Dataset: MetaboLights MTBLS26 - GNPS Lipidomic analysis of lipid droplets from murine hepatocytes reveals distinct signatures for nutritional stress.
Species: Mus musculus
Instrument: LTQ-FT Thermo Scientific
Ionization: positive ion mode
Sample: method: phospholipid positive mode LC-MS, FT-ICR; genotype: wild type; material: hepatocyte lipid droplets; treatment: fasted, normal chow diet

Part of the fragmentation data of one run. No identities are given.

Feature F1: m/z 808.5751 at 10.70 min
# m/e  I
183.978  999
184.988  186
186.000  62
373.217  11
480.245  31
487.239  28
551.341  10
552.178  84
623.386  216
625.612  10
653.543  12
710.605  19
749.532  15
765.479  26

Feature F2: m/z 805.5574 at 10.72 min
# m/e  I
184.065  999
373.318  175
550.047  42
621.555  148
639.316  72
649.455  13
650.561  199
744.873  43
746.813  56
763.598  45

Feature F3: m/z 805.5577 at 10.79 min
# m/e  I
184.048  999
185.007  182
412.313  82
549.638  164
552.415  112
622.686  90
650.364  35
745.364  34
746.350  307
763.798  242

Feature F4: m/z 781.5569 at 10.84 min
# m/e  I
183.936  999
185.016  135
494.601  13
501.370  10
626.452  127
722.206  25
763.635  30

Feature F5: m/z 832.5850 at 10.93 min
# m/e  I
186.008  307
208.092  407
360.981  343
403.470  311
439.223  229
487.253  410
503.112  356
504.386  892
520.493  131
522.401  728
528.461  242
530.364  64
550.196  999
552.507  146
568.676  238
623.629  653
647.273  62
649.385  304
745.261  605
769.132  125
772.006  274
772.896  382
773.581  575
774.545  82
789.326  123
800.399  161
814.177  229
815.460  512

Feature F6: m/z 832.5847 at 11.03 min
# m/e  I
186.135  153
198.227  54
207.863  100
363.262  305
371.182  31
502.554  620
504.417  331
520.540  194
522.373  648
548.072  244
550.399  999
551.528  627
552.517  236
568.082  239
569.166  209
574.270  135
594.552  384
623.614  229
646.401  68
647.818  29
649.818  38
671.455  26
772.418  113
773.188  298
773.716  161

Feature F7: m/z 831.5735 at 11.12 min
# m/e  I
185.133  31
208.090  45
279.265  75
337.051  20
408.328  23
442.675  29
502.366  37
503.161  48
513.274  42
520.462  206
545.592  23
550.105  48
551.282  232
569.318  22
624.587  35
645.337  32
646.190  83
648.468  112
667.451  37
676.781  31
690.325  162
733.631  92
744.674  131
771.437  492
772.468  999
774.379  91
795.319  26
813.593  32

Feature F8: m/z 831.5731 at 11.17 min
# m/e  I
185.033  332
207.962  130
447.141  57
502.576  537
520.404  288
521.189  142
527.316  49
545.290  165
550.494  333
550.995  136
551.542  92
566.631  197
569.488  197
574.727  27
646.224  42
646.858  45
647.392  191
648.931  232
662.295  176
676.138  42
710.547  89
717.231  94
744.471  200
771.379  919
772.491  999

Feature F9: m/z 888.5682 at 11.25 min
# m/e  I
307.273  68
327.273  67
341.276  211
343.414  237
528.405  123
530.364  56
545.328  158
557.503  119
562.308  136
583.321  111
584.364  293
600.818  54
604.503  106
627.321  113
627.831  333
628.490  999
712.545  53
783.586  179
801.636  49
830.632  466
870.403  925
871.039  114

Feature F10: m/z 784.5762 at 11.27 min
# m/e  I
183.980  999
184.962  251
185.934  92
313.226  13
504.329  12
528.406  13
599.419  175
629.548  25
643.500  10
686.377  14
741.378  15

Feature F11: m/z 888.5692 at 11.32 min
# m/e  I
236.229  38
269.137  41
284.091  19
327.273  18
341.396  223
342.255  206
486.954  45
589.496  119
600.685  56
607.455  20
609.091  19
627.523  184
628.550  999
703.636  19
716.909  19
820.588  39
825.273  22
828.136  92
828.636  179
830.231  84
852.404  48
870.676  138

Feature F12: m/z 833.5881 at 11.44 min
# m/e  I
184.991  94
185.953  589
282.085  119
311.836  94
502.445  165
504.258  339
505.157  161
520.735  86
522.411  994
523.243  403
523.802  128
536.815  71
550.312  999
551.404  507
561.688  60
569.227  56
570.135  158
593.553  94
623.436  76
646.461  62
710.897  111
746.269  76
773.558  412
774.620  115
783.139  299
786.222  57
790.128  65
815.390  96
